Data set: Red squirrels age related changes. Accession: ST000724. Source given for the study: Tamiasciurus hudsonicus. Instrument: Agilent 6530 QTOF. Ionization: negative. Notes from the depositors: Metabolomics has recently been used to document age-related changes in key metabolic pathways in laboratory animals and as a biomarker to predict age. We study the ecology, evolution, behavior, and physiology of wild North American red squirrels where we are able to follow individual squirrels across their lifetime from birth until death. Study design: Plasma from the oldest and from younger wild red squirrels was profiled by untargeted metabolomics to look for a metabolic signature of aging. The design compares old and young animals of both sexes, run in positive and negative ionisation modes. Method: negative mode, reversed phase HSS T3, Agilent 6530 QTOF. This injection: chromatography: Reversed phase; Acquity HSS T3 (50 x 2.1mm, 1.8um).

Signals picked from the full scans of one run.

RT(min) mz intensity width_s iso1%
20.28 224.564 1.7e3 38 -
20.28 597.237 1.5e3 4 -
20.29 836.473 4.5e3 4 52
20.29 466.259 2.1e3 6 -
20.29 155.865 1.6e3 11 -
20.29 512.269 5.7e3 24 36
20.29 512.014 3.7e3 5 27
20.29 338.104 1.9e3 12 -
20.29 307.191 1.6e3 7 -
20.29 269.839 1.6e3 12 -
20.31 407.099 3.4e3 8 26
20.31 635.326 2.5e3 6 -
20.32 474.063 3.8e3 5 -
20.32 714.244 1.6e3 7 -
20.32 430.294 1.6e3 4 -
20.32 669.434 1.5e3 5 50
20.33 472.066 4.1e3 6 -
20.33 413.120 3.9e3 8 -
20.33 829.340 2.8e3 4 44
20.33 672.298 2.7e3 5 -
20.33 673.319 2.4e3 5 39
20.33 432.111 1.9e3 2 -
20.33 475.086 1.6e3 8 -
20.33 911.489 1.6e3 5 55
20.34 611.357 6.2e3 5 40
20.34 430.121 3.2e3 5 -
20.34 679.342 2.3e3 3 -
20.34 510.246 2.2e3 5 -
20.34 391.284 2.1e3 5 29
20.34 532.076 1.6e3 6 -
20.34 361.237 3.0e3 11 32
20.34 411.144 2.8e3 5 39
20.34 441.180 2.0e3 4 30
20.34 439.095 1.4e3 4 -
20.35 379.212 6.9e3 5 22
20.36 283.191 6.0e3 5 21
20.36 335.221 3.1e3 5 -
20.36 406.072 2.8e3 8 -
20.36 403.087 1.5e3 6 -
20.37 333.208 1.4e3 5 -
